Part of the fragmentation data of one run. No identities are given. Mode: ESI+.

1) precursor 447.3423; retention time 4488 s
MZ | RelativeIntensity
----- | -----
430.3945 | 5
429.4649 | 21
403.3268 | 3
401.0805 | 3
388.7328 | 2
387.3465 | 4
385.9917 | 3
373.3037 | 2
351.1696 | 4
321.3065 | 2
307.2635 | 34
303.0933 | 2
289.1713 | 100
167.0720 | 2
149.0941 | 3
141.0970 | 78
99.1046 | 13

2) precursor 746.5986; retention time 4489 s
MZ | RelativeIntensity
----- | -----
729.6952 | 6
728.8560 | 4
727.9420 | 3
605.6974 | 12
547.4269 | 7
184.0099 | 100

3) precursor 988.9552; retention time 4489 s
MZ | RelativeIntensity
----- | -----
717.6680 | 8
715.6562 | 21
689.6329 | 100
687.6138 | 15
661.6070 | 10
605.5394 | 21
603.5223 | 30
577.5132 | 24
426.0040 | 13
390.0295 | 38
389.0289 | 13
349.3414 | 9
330.9535 | 7
265.2500 | 18
184.0704 | 9
135.1159 | 10
123.1142 | 10
121.0998 | 19
111.1152 | 11
109.0997 | 17
97.1002 | 19
95.0843 | 28

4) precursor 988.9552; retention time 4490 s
MZ | RelativeIntensity
----- | -----
980.1378 | 7
975.5493 | 4
972.7166 | 4
972.0223 | 26
970.7114 | 19
930.6304 | 5
903.9742 | 4
877.9073 | 4
742.7267 | 5
717.8346 | 6
715.8651 | 16
691.6973 | 6
689.7194 | 100
687.7316 | 12
661.6344 | 11
623.6873 | 4
605.4542 | 25
603.5615 | 36
577.6266 | 24
426.0524 | 6
390.0090 | 5
389.1192 | 4

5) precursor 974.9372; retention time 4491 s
MZ | RelativeIntensity
----- | -----
958.0206 | 17
957.2698 | 100
956.4187 | 62
942.5989 | 14
940.7933 | 12
937.1527 | 21
931.0424 | 23
916.4508 | 20
915.0126 | 18
890.4878 | 15
860.6320 | 14
829.7272 | 35
791.4628 | 19
784.5547 | 14
715.6416 | 13
703.5896 | 19
688.7082 | 15
589.5360 | 16
575.6847 | 14
557.6084 | 13
506.5349 | 15
454.2871 | 14

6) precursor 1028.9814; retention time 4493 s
MZ | RelativeIntensity
----- | -----
1020.5500 | 8
1012.0328 | 100
1011.1577 | 32
1010.3044 | 27
994.2271 | 9
989.1610 | 14
984.6906 | 13
970.6118 | 19
968.3998 | 14
927.1687 | 8
918.1731 | 8
755.9712 | 12
743.6992 | 11
729.7909 | 44
721.4894 | 9
701.7144 | 14
675.6978 | 12
673.6898 | 18
647.8761 | 11
633.5400 | 11
453.1638 | 14
389.2361 | 8

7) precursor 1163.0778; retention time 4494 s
MZ | RelativeIntensity
----- | -----
1159.1849 | 22
1148.7526 | 59
1146.2246 | 13
1145.3588 | 100
1133.0780 | 26
1128.0264 | 18
1125.8749 | 17
1117.8375 | 18
1114.7251 | 46
1110.4994 | 19
1078.2870 | 14
1035.9850 | 9
975.2318 | 15
973.6489 | 8
773.8646 | 13
740.0753 | 7
712.8119 | 17
438.9590 | 11
394.3646 | 12
392.1874 | 15
354.7791 | 8
330.0157 | 8

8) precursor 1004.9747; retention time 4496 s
MZ | RelativeIntensity
----- | -----
988.6997 | 7
987.8530 | 100
986.6055 | 23
970.0051 | 11
960.1147 | 7
731.8114 | 29
730.6858 | 21
705.8121 | 15
704.7257 | 14
703.7312 | 6
677.8362 | 12
676.6133 | 12
649.7252 | 9
648.7006 | 14
647.7535 | 8
635.7893 | 5
634.6063 | 5
621.6723 | 8
620.7924 | 11
592.6176 | 16
591.6528 | 8
590.5601 | 6

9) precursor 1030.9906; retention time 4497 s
MZ | RelativeIntensity
----- | -----
1014.0494 | 100
1012.7878 | 26
995.5131 | 10
971.2216 | 14
759.8044 | 12
757.8075 | 19
756.9073 | 11
731.8795 | 34
730.9778 | 17
730.2524 | 22
677.8597 | 7
676.8248 | 16
675.7212 | 19
674.7133 | 18
673.8793 | 8
649.1304 | 11
647.7362 | 7
646.5919 | 9
645.6086 | 8
621.9446 | 7
619.7306 | 11
617.5803 | 8

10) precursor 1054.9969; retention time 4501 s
MZ | RelativeIntensity
----- | -----
1048.4923 | 6
1037.0385 | 100
1024.5292 | 13
1021.1613 | 31
1020.2914 | 18
1012.0642 | 13
995.7461 | 13
983.0515 | 13
959.9600 | 18
935.0225 | 12
924.6458 | 14
921.7926 | 9
841.4845 | 9
825.8323 | 9
679.6096 | 14
677.4370 | 10
625.9208 | 13
605.6167 | 7
588.6377 | 8
509.5732 | 15
498.4856 | 9
286.8448 | 9

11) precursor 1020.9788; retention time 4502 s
MZ | RelativeIntensity
----- | -----
719.6823 | 39
663.6206 | 100
397.3630 | 3
323.3270 | 4
267.2651 | 4
137.1309 | 4
123.1155 | 6
111.1157 | 4
109.1000 | 10
97.1002 | 7
95.0845 | 11

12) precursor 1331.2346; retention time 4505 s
MZ | RelativeIntensity
----- | -----
1314.3613 | 100
1313.5565 | 43
1298.9557 | 26
1284.4427 | 19
1279.3984 | 17
1277.8136 | 13
1273.4633 | 20
1272.4624 | 43
1257.3035 | 25
957.7997 | 17
914.1198 | 15
892.2898 | 15
819.9108 | 18
802.2350 | 14
767.8514 | 18
728.7672 | 29
599.6925 | 29
587.8707 | 28
577.7699 | 33
573.5217 | 16
393.4291 | 17
331.0854 | 20

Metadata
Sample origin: Homo sapiens
MS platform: LTQ Orbitrap Velos
Study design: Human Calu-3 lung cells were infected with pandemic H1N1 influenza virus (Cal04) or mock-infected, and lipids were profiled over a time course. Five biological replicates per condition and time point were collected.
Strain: Calu-3
Material: cultured lung cells, lipid extract
Treatment: pandemic H1N1 influenza virus (Cal04)
Method: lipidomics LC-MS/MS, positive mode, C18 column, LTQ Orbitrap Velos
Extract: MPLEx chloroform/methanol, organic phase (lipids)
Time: 24 h
Dataset: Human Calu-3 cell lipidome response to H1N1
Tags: omics, lipidomics, H7N9
